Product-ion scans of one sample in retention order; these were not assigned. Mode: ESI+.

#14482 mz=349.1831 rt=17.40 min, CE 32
61.0221 : 1% / 139.0154 : 2% / 200.8786 : 3% / 216.8730 : 2% / 218.8890 : 3% / 250.9550 : 1% / 272.9810 : 9% / 302.9460 : 3% / 320.9586 : 4% / 349.1829 : 100%

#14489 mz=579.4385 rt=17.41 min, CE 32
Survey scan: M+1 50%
80.9473 : 4% / 81.0698 : 4% / 83.0860 : 3% / 95.0853 : 6% / 115.0285 : 2% / 300.2095 : 8% / 302.2203 : 6% / 302.7941 : 4% / 579.4398 : 100%

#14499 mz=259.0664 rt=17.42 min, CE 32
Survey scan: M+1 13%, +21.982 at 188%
67.9352 : 4% / 167.0194 : 11% / 170.1172 : 5% / 183.0163 : 5% / 185.0298 : 32% / 197.0304 : 16% / 201.0272 : 5% / 201.8672 : 5% / 203.8816 : 4% / 213.0268 : 6% / 215.0400 : 100% / 218.8681 : 15% / 219.8758 : 17% / 220.8818 : 4% / 227.0492 : 7% / 231.0363 : 4% / 245.0509 : 99%

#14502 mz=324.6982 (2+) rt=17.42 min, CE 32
67.9350 : 10% / 72.9372 : 22% / 83.0851 : 12% / 84.9373 : 15% / 86.0961 : 14% / 104.1069 : 37% / 158.0176 : 25% / 184.0735 : 66% / 190.8724 : 10% / 191.8738 : 24% / 192.8745 : 13% / 201.8637 : 14% / 202.8736 : 100% / 203.8803 : 11% / 207.8700 : 11% / 208.8831 : 27% / 209.8836 : 51% / 210.8828 : 17% / 218.8683 : 61% / 219.8749 : 15% / 220.8839 : 82% / 225.8794 : 11% / 230.8732 : 14% / 242.9030 : 19% / 255.9535 : 12% / 260.9328 : 15% / 272.9519 : 16% / 278.9420 : 46% / 290.9624 : 67% / 291.9264 : 15% / 296.9532 : 99% / 308.9740 : 72% / 309.9367 : 60% / 310.9306 : 24% / 314.9610 : 46% / 315.0307 : 22%

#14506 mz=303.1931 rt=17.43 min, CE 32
65.9405 : 19% / 67.9350 : 14% / 80.9478 : 16% / 171.0696 : 9% / 184.8730 : 11% / 199.8733 : 16% / 200.8792 : 54% / 201.8856 : 14% / 202.8824 : 18% / 203.8837 : 11% / 214.9142 : 12% / 216.8698 : 51% / 217.8840 : 12% / 218.8880 : 96% / 226.8809 : 19% / 230.8817 : 21% / 231.8732 : 18% / 232.8935 : 29% / 244.8917 : 72% / 247.8577 : 14% / 256.8908 : 33% / 257.8392 : 23% / 260.8841 : 18% / 271.0403 : 11% / 271.1555 : 14% / 274.8438 : 14% / 274.9052 : 100% / 275.8490 : 23% / 288.9706 : 28%

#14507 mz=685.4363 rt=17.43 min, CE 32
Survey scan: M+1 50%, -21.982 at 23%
80.9480 : 1% / 104.1071 : 3% / 184.0724 : 2% / 489.1847 : 1% / 685.4364 : 100%

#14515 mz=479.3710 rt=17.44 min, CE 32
184.0768 : 81% / 259.8518 : 77% / 302.8086 : 100%

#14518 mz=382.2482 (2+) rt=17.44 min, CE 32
86.0966 : 12% / 93.0698 : 5% / 125.0004 : 5% / 184.0736 : 100% / 259.0018 : 11% / 279.1362 : 18% / 280.1440 : 9% / 286.1438 : 7% / 293.1526 : 8% / 294.1593 : 4% / 356.7286 : 18% / 357.2303 : 32% / 357.7294 : 47% / 366.7354 : 12% / 496.2519 : 5%

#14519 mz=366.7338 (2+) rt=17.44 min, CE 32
54.3337 : 5% / 55.0545 : 6% / 63.2830 : 6% / 67.0542 : 10% / 69.0701 : 6% / 79.0550 : 10% / 81.0701 : 17% / 86.0967 : 16% / 93.0710 : 7% / 95.0851 : 27% / 109.1016 : 13% / 141.9906 : 5% / 184.0732 : 84% / 198.0355 : 6% / 203.8734 : 7% / 218.8662 : 8% / 259.0005 : 12% / 279.1390 : 12% / 307.2634 : 100% / 308.2686 : 13% / 319.9255 : 11% / 337.9355 : 17% / 357.2334 : 11% / 357.7305 : 19% / 358.2298 : 10% / 366.7367 : 7%

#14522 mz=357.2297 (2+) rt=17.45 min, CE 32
86.0965 : 17% / 125.0003 : 6% / 180.9568 : 4% / 184.0735 : 100% / 202.8738 : 7% / 218.8689 : 5% / 220.8826 : 4% / 236.2360 : 6% / 256.0039 : 6% / 259.0035 : 7% / 278.9424 : 4% / 279.1358 : 13% / 279.6371 : 4% / 290.9624 : 10% / 296.9533 : 9% / 308.9728 : 8% / 348.2448 : 18% / 348.7437 : 6%

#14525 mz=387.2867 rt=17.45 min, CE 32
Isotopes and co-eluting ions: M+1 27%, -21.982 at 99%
54.9472 : 14% / 86.0968 : 28% / 184.0729 : 100% / 339.1968 : 12% / 355.2307 : 37% / 355.7320 : 31% / 356.2334 : 39% / 371.7515 : 13%

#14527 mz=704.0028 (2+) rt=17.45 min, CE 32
104.1071 : 15% / 125.0002 : 6% / 184.0736 : 100% / 185.0770 : 4% / 236.2377 : 6% / 264.2693 : 5% / 449.2609 : 5% / 457.7689 : 10% / 458.2680 : 10% / 458.7665 : 5% / 474.4684 : 9% / 492.4780 : 11% / 493.2326 : 6% / 494.2323 : 5% / 521.2655 : 14% / 522.2641 : 11% / 694.9966 : 5% / 704.0034 : 36% / 856.4601 : 5%

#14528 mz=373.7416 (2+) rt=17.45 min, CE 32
57.0701 : 5% / 81.0700 : 4% / 86.0966 : 16% / 93.0699 : 5% / 104.1070 : 6% / 125.0002 : 6% / 184.0736 : 100% / 236.2376 : 5% / 259.0016 : 14% / 279.1366 : 13% / 279.6367 : 5% / 280.1401 : 10% / 284.2684 : 4% / 286.1432 : 6% / 293.1515 : 5% / 294.1548 : 4% / 348.2452 : 6% / 356.7204 : 7% / 357.2337 : 26% / 357.7304 : 38% / 358.2300 : 15% / 366.7341 : 8% / 373.7438 : 7% / 496.2455 : 5%

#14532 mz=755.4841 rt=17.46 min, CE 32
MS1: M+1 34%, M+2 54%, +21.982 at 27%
86.0965 : 36% / 104.1067 : 4% / 146.9818 : 34% / 184.0726 : 12% / 474.4644 : 4% / 514.4587 : 100% / 638.4514 : 61% / 697.5262 : 63%

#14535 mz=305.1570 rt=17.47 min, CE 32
51.9403 : 6% / 67.9350 : 10% / 84.9380 : 3% / 102.9481 : 2% / 183.8566 : 2% / 185.8711 : 2% / 201.8655 : 10% / 202.8733 : 27% / 203.8803 : 8% / 216.8900 : 5% / 217.8576 : 3% / 218.8683 : 35% / 219.8752 : 12% / 220.8839 : 41% / 221.8850 : 4% / 230.8665 : 3% / 232.8827 : 3% / 234.9004 : 7% / 242.9062 : 6% / 272.9536 : 2% / 276.8537 : 2% / 277.8530 : 2% / 290.9632 : 12% / 305.1579 : 100%

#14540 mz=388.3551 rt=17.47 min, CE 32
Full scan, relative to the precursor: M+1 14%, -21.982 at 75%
86.0964 : 1% / 97.0807 : 1% / 97.0954 : 1% / 184.0722 : 2% / 256.0029 : 2% / 356.2308 : 4% / 356.7322 : 1% / 388.3550 : 100%

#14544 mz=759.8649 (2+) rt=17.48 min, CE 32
184.0734 : 48% / 295.8054 : 5% / 307.7973 : 6% / 397.9050 : 11% / 405.8701 : 13% / 423.8958 : 6% / 435.9231 : 11% / 437.9209 : 11% / 439.9176 : 41% / 440.9171 : 8% / 453.9258 : 12% / 454.9354 : 5% / 536.2635 : 7% / 538.8655 : 5% / 554.8658 : 5% / 556.8759 : 5% / 576.4936 : 28% / 582.9033 : 5% / 584.8921 : 7% / 594.8994 : 5% / 596.8883 : 24% / 597.9006 : 7% / 598.8913 : 100% / 599.8907 : 33% / 600.8875 : 11% / 605.5389 : 6% / 612.8875 : 8% / 613.8934 : 6% / 699.5332 : 8% / 700.4747 : 13% / 743.8633 : 5% / 755.8729 : 6% / 757.8578 : 27% / 771.8525 : 5% / 863.5713 : 5% / 920.8188 : 11%

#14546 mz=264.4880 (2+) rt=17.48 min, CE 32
57.9356 : 7% / 72.9373 : 6% / 74.9375 : 19% / 80.9474 : 7% / 84.9370 : 6% / 90.9761 : 8% / 96.9376 : 9% / 102.9479 : 6% / 106.9592 : 8% / 124.9683 : 6% / 128.9648 : 7% / 135.9705 : 8% / 136.9531 : 6% / 146.9749 : 19% / 193.8821 : 7% / 203.8806 : 7% / 206.8694 : 12% / 208.8833 : 12% / 209.8798 : 13% / 210.8780 : 15% / 212.8973 : 7% / 218.4470 : 8% / 220.4441 : 22% / 224.8778 : 9% / 227.4520 : 100% / 227.9530 : 37% / 229.4496 : 11% / 229.9541 : 7% / 234.4588 : 43% / 234.9591 : 18% / 236.4571 : 45% / 236.9568 : 16% / 241.8587 : 5% / 243.4660 : 19% / 243.9648 : 11% / 289.9173 : 17%

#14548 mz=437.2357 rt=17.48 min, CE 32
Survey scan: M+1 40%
74.4217 : 2% / 405.3342 : 7% / 437.2339 : 100%

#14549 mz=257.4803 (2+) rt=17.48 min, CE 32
51.9403 : 12% / 67.9352 : 12% / 80.9483 : 30% / 87.0806 : 14% / 104.1082 : 9% / 125.0263 : 47% / 139.9553 : 10% / 140.0690 : 16% / 166.9473 : 16% / 180.9619 : 81% / 194.9784 : 39% / 196.9564 : 92% / 197.9574 : 16% / 198.9711 : 17% / 199.1353 : 17% / 199.8715 : 13% / 200.8814 : 12% / 202.8863 : 55% / 203.8785 : 16% / 210.9719 : 100% / 214.9676 : 12% / 216.8855 : 12% / 217.8848 : 38% / 218.8835 : 41% / 219.8831 : 12% / 224.9880 : 32% / 227.4536 : 16% / 228.9860 : 11% / 236.4529 : 11% / 243.0004 : 18% / 447.1844 : 13% / 465.8245 : 11%

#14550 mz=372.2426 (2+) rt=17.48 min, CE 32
57.0704 : 4% / 80.9475 : 7% / 86.0960 : 8% / 90.9766 : 5% / 184.0730 : 19% / 203.8732 : 13% / 215.5966 : 5% / 219.8703 : 5% / 221.8830 : 4% / 256.0017 : 18% / 283.1927 : 5% / 283.2634 : 100% / 286.0136 : 4% / 302.8040 : 5% / 305.9418 : 18% / 311.9310 : 7% / 312.2961 : 8% / 313.3017 : 11% / 323.9526 : 24% / 337.9678 : 4% / 340.1814 : 8% / 355.7325 : 5% / 356.2298 : 32% / 356.7308 : 18% / 372.2433 : 4%

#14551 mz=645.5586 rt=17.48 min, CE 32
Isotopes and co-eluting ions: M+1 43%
81.0704 : 7% / 95.0865 : 10% / 113.9641 : 7% / 147.1176 : 8% / 148.8551 : 8% / 161.1340 : 10% / 277.2134 : 100% / 302.7935 : 13% / 369.3541 : 18% / 462.2146 : 7%

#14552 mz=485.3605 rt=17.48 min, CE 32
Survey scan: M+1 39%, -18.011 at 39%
86.0961 : 34% / 132.1045 : 21% / 172.0777 : 42% / 219.0657 : 19% / 268.2993 : 33% / 269.9653 : 27% / 302.7855 : 25% / 313.9590 : 44% / 326.2893 : 100% / 468.3567 : 22%

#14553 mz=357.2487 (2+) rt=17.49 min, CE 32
80.9469 : 12% / 82.9440 : 9% / 86.0953 : 24% / 90.9759 : 10% / 100.1109 : 11% / 184.0406 : 10% / 184.0730 : 100% / 202.8743 : 50% / 218.8638 : 27% / 220.8808 : 33% / 230.8750 : 9% / 240.9835 : 10% / 242.9031 : 14% / 260.9275 : 10% / 265.9953 : 9% / 272.9503 : 13% / 278.9389 : 31% / 279.1326 : 16% / 290.9628 : 66% / 291.9571 : 10% / 296.9537 : 70% / 297.9476 : 9% / 308.9713 : 40% / 310.9652 : 16% / 314.9581 : 32% / 324.9764 : 11% / 346.9163 : 12% / 348.2420 : 20% / 538.1257 : 9%

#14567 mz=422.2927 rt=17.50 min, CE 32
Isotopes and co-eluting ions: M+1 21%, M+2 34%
80.9480 : 43% / 86.0963 : 45% / 155.9959 : 22% / 158.0100 : 61% / 163.0150 : 30% / 170.0114 : 73% / 172.0264 : 43% / 174.0056 : 70% / 179.9302 : 33% / 184.0269 : 75% / 184.0730 : 22% / 188.0212 : 100% / 195.0678 : 28% / 198.0442 : 40% / 202.0388 : 30% / 265.9631 : 24% / 268.1223 : 38% / 279.9809 : 62% / 282.1324 : 43% / 324.1862 : 24% / 327.6581 : 20%

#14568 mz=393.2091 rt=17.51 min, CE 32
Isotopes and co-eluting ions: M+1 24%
67.0538 : 1% / 80.9475 : 3% / 81.0697 : 2% / 86.0963 : 2% / 95.0487 : 1% / 95.0865 : 1% / 121.1001 : 1% / 135.0036 : 1% / 149.0586 : 1% / 176.9205 : 1% / 184.0711 : 2% / 266.9784 : 2% / 302.7977 : 2% / 333.2753 : 2% / 334.2809 : 2% / 353.1770 : 1% / 391.2219 : 4% / 393.2034 : 100%

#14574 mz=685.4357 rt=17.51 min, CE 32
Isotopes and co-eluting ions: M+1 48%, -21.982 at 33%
184.0736 : 5% / 304.7780 : 1% / 352.9596 : 1% / 378.9643 : 1% / 685.4349 : 100%

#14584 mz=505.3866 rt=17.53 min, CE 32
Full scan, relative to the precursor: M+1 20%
104.1074 : 8% / 109.8835 : 3% / 135.1180 : 3% / 176.8719 : 3% / 498.9779 : 3% / 505.3907 : 100%

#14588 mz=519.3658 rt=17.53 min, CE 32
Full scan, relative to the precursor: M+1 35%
57.0703 : 14% / 69.0694 : 11% / 79.0555 : 9% / 86.0966 : 10% / 104.1064 : 12% / 184.0723 : 17% / 262.2535 : 12% / 266.9591 : 10% / 280.2632 : 13% / 370.7380 : 8% / 461.9554 : 9% / 473.3604 : 11% / 491.3654 : 27% / 500.4778 : 31% / 501.4790 : 15% / 519.3638 : 100%

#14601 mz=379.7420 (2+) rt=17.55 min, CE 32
86.0966 : 15% / 125.0001 : 6% / 184.0736 : 100% / 251.1249 : 4% / 259.0025 : 9% / 262.2512 : 5% / 318.1749 : 5% / 370.2404 : 8% / 370.7375 : 49% / 371.2371 : 15% / 379.7433 : 8%

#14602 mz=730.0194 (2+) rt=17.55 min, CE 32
104.1070 : 13% / 125.0000 : 5% / 184.0735 : 100% / 185.0768 : 4% / 262.2528 : 5% / 264.2681 : 4% / 470.7762 : 5% / 471.2745 : 8% / 500.4833 : 8% / 518.4933 : 9% / 521.2652 : 17% / 522.2644 : 12% / 730.0196 : 27% / 757.4802 : 6%

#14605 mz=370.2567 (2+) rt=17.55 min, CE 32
86.0964 : 18% / 95.0849 : 4% / 104.1064 : 4% / 124.9994 : 5% / 162.9464 : 6% / 180.9580 : 6% / 184.0735 : 100% / 242.6278 : 5% / 251.1209 : 5% / 256.0019 : 7% / 259.0019 : 7% / 260.2372 : 5% / 262.2531 : 12% / 304.9422 : 7% / 311.2944 : 86% / 318.1719 : 7% / 322.9517 : 6% / 361.2515 : 15% / 361.7520 : 4% / 370.2512 : 46%

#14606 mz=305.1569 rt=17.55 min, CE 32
51.9403 : 7% / 67.9350 : 11% / 84.9375 : 3% / 102.9480 : 2% / 184.8643 : 2% / 201.8656 : 12% / 202.8734 : 30% / 203.8797 : 9% / 216.8897 : 5% / 217.8590 : 3% / 218.8682 : 34% / 219.8756 : 12% / 220.8839 : 47% / 221.8837 : 4% / 230.8661 : 4% / 232.8820 : 2% / 234.8998 : 8% / 242.9051 : 6% / 272.9510 : 2% / 290.9629 : 13% / 305.1578 : 100%

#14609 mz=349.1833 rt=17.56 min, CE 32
90.0460 : 1% / 139.0145 : 1% / 200.8796 : 4% / 216.8748 : 3% / 218.8890 : 3% / 272.9812 : 6% / 302.9452 : 4% / 320.9600 : 6% / 349.1833 : 100%

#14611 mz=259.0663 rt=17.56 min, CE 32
67.9349 : 5% / 167.0184 : 10% / 183.0153 : 7% / 185.0294 : 30% / 197.0305 : 13% / 201.0250 : 7% / 201.8646 : 5% / 213.0289 : 5% / 215.0400 : 98% / 218.8690 : 13% / 219.8746 : 13% / 227.0504 : 9% / 231.0378 : 6% / 245.0508 : 100%

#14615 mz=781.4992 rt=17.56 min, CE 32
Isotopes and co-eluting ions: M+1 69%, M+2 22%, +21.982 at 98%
60.0488 : 4% / 71.0730 : 4% / 86.0966 : 35% / 104.1067 : 4% / 146.9815 : 36% / 184.0738 : 16% / 185.0764 : 5% / 540.4760 : 100% / 664.4659 : 51% / 723.5435 : 61%

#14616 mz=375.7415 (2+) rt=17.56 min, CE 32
55.4046 : 25% / 61.4284 : 23% / 86.0970 : 33% / 90.9760 : 52% / 103.7047 : 24% / 180.0476 : 26% / 184.0744 : 100% / 266.9840 : 36% / 329.1725 : 43% / 343.1942 : 29% / 348.4091 : 36% / 400.7936 : 34%

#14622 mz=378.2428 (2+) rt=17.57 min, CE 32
86.0965 : 9% / 184.0732 : 33% / 196.9290 : 5% / 237.9913 : 7% / 250.6128 : 6% / 256.0031 : 29% / 262.2525 : 12% / 349.4077 : 4% / 349.9084 : 5% / 368.7412 : 13% / 369.2375 : 100% / 369.7390 : 35% / 378.2475 : 7%

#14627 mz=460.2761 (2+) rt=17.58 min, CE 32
73.0285 : 5% / 85.0285 : 18% / 91.0391 : 21% / 97.0287 : 19% / 127.0388 : 9% / 145.0485 : 5% / 176.9699 : 6% / 177.9680 : 4% / 201.9684 : 4% / 219.9776 : 6% / 236.9914 : 6% / 237.9878 : 11% / 252.2695 : 7% / 264.2686 : 100% / 265.2729 : 15% / 279.0009 : 5% / 279.9976 : 8% / 282.2794 : 10% / 322.0095 : 7% / 339.2056 : 11% / 381.0314 : 8% / 382.0315 : 14% / 398.2219 : 5% / 399.2196 : 13% / 502.4992 : 4% / 520.5055 : 12%

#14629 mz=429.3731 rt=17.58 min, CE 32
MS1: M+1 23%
57.0704 : 7% / 71.0861 : 5% / 81.0703 : 4% / 85.1011 : 5% / 95.0861 : 4% / 149.0968 : 9% / 163.1115 : 19% / 165.0912 : 100% / 175.1142 : 4% / 177.0922 : 10% / 191.1076 : 11% / 205.1227 : 11% / 219.1405 : 4% / 359.0324 : 5% / 429.3771 : 52%

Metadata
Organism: Homo sapiens
Acquired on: Thermo Q Exactive HF-X Orbitrap
Study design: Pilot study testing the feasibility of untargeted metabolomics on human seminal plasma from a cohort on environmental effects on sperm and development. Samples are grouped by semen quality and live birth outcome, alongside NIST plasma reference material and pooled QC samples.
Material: NIST SRM 1950 blood plasma
Run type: standard
Sample: chromatography: Reversed phase; Acquity UPLC HSS T3 C18 (100 x 2.1mm, 1.8um)
Data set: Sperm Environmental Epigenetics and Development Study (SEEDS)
